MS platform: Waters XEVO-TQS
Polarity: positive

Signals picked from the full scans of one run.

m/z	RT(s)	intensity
870.326	745	1.3e8
921.182	745	1.1e8
921.434	745	8.8e7
846.164	746	1.3e8
919.284	746	1.3e8
920.233	746	1.3e8
919.474	746	1.2e8
921.055	746	1.1e8
919.853	746	1.1e8
910.935	746	8.3e7
897.778	747	1.3e8
897.715	747	1.3e8
870.010	747	1.3e8
846.290	747	1.3e8
877.221	747	1.2e8
919.916	747	1.1e8
921.118	747	1.1e8
921.308	747	1.1e8
911.061	747	9.3e7
911.188	747	9.1e7
910.998	747	8.8e7
911.314	747	8.8e7
901.826	748	1.3e8
901.763	748	1.3e8
902.838	748	1.3e8
902.775	748	1.3e8
902.712	748	1.3e8
902.648	748	1.3e8
902.585	748	1.3e8
902.459	748	1.3e8
902.395	748	1.3e8
900.751	748	1.3e8
846.417	748	1.3e8
846.100	748	1.3e8
893.097	748	1.3e8
893.034	748	1.3e8
892.971	748	1.3e8
892.907	748	1.3e8
892.844	748	1.3e8
845.974	748	1.3e8
872.097	748	1.3e8
875.197	748	1.3e8
875.007	748	1.3e8
875.133	748	1.3e8
892.781	748	1.3e8
825.164	748	1.3e8
825.100	748	1.3e8
900.688	748	1.3e8
849.200	748	1.3e8
874.944	748	1.3e8
825.227	748	1.3e8
891.073	748	1.3e8
825.290	748	1.3e8
891.200	748	1.2e8
825.037	748	1.2e8
891.136	748	1.2e8
867.037	748	1.2e8
824.974	748	1.2e8
877.094	748	1.2e8
877.157	748	1.2e8
874.880	748	1.2e8
890.947	748	1.2e8
866.974	748	1.2e8
867.227	748	1.2e8
891.010	748	1.2e8
867.164	748	1.2e8
867.100	748	1.1e8
848.947	748	1.1e8
867.290	748	1.1e8
866.911	748	1.1e8
824.911	748	1.1e8
890.883	748	1.1e8
876.968	748	1.1e8
892.718	748	1.1e8
866.847	748	1.0e8
824.847	748	9.5e7
890.820	748	9.3e7
911.124	748	8.9e7
848.820	748	8.9e7
909.037	748	8.5e7
911.251	748	8.4e7
897.904	749	1.3e8
850.971	749	1.3e8
902.522	749	1.3e8
846.353	749	1.3e8
870.389	749	1.3e8
851.224	749	1.3e8
851.161	749	1.3e8
851.097	749	1.3e8
851.034	749	1.3e8
846.227	749	1.3e8
846.037	749	1.3e8
871.022	749	1.3e8
875.070	749	1.3e8
849.136	749	1.3e8
849.263	749	1.3e8
849.073	749	1.2e8
849.010	749	1.2e8
874.817	749	1.1e8
848.883	749	1.1e8
799.356	749	8.5e7
900.624	749	8.4e7
869.947	750	1.3e8
871.275	750	1.3e8
871.148	750	1.3e8
872.287	750	1.3e8
916.880	750	1.3e8
917.070	750	1.3e8
917.133	750	1.3e8
916.944	750	1.3e8
917.007	750	1.3e8
916.817	750	1.3e8
920.296	750	1.3e8
919.980	750	1.2e8
916.754	750	1.2e8
877.031	750	1.1e8
920.422	750	1.0e8
874.754	750	9.7e7
916.691	750	8.3e7
844.203	753	1.3e8
844.140	753	1.3e8
898.474	753	1.3e8
844.076	753	1.3e8
870.832	753	1.3e8
870.579	753	1.3e8
870.516	753	1.3e8
846.543	753	1.3e8
870.959	753	1.3e8
820.103	753	1.3e8
820.167	753	1.3e8
819.977	753	1.3e8
820.040	753	1.3e8
843.823	754	1.3e8
843.886	754	1.3e8
843.950	754	1.3e8
898.853	754	1.3e8
898.790	754	1.3e8
898.727	754	1.3e8
898.663	754	1.3e8
898.537	754	1.3e8
898.600	754	1.3e8
844.013	754	1.3e8
870.769	754	1.3e8
870.706	754	1.3e8
870.642	754	1.3e8
369.174	754	1.3e8
368.858	754	1.3e8
846.986	754	1.3e8
368.921	754	1.3e8
368.984	754	1.3e8
369.111	754	1.3e8
369.047	754	1.3e8
846.606	754	1.3e8
846.670	754	1.3e8
869.883	754	1.3e8
869.820	754	1.3e8
846.733	754	1.3e8
846.796	754	1.3e8
846.859	754	1.3e8
846.923	754	1.3e8
369.300	754	1.3e8
369.237	754	1.3e8
871.528	754	1.3e8
871.591	754	1.3e8
872.793	754	1.3e8
872.603	754	1.3e8
871.781	754	1.3e8
871.655	754	1.3e8
793.917	754	1.3e8
793.854	754	1.3e8
793.980	754	1.3e8
794.043	754	1.3e8
794.233	754	1.3e8
794.170	754	1.3e8
794.107	754	1.3e8
599.288	754	1.3e8
598.971	754	1.3e8
599.035	754	1.3e8
599.098	754	1.3e8
599.161	754	1.3e8
599.224	754	1.3e8
819.914	754	1.3e8
819.850	754	1.3e8
598.845	754	1.3e8
369.364	754	1.3e8
598.908	754	1.3e8
818.143	754	1.3e8
368.794	754	1.3e8
895.691	754	1.3e8
369.427	754	1.3e8
819.787	754	1.3e8
818.269	754	1.3e8
369.490	754	1.3e8
818.206	754	1.3e8
368.731	754	1.3e8
793.790	754	1.2e8
818.079	754	1.2e8
869.757	754	1.2e8
843.760	754	1.2e8
792.272	754	1.2e8
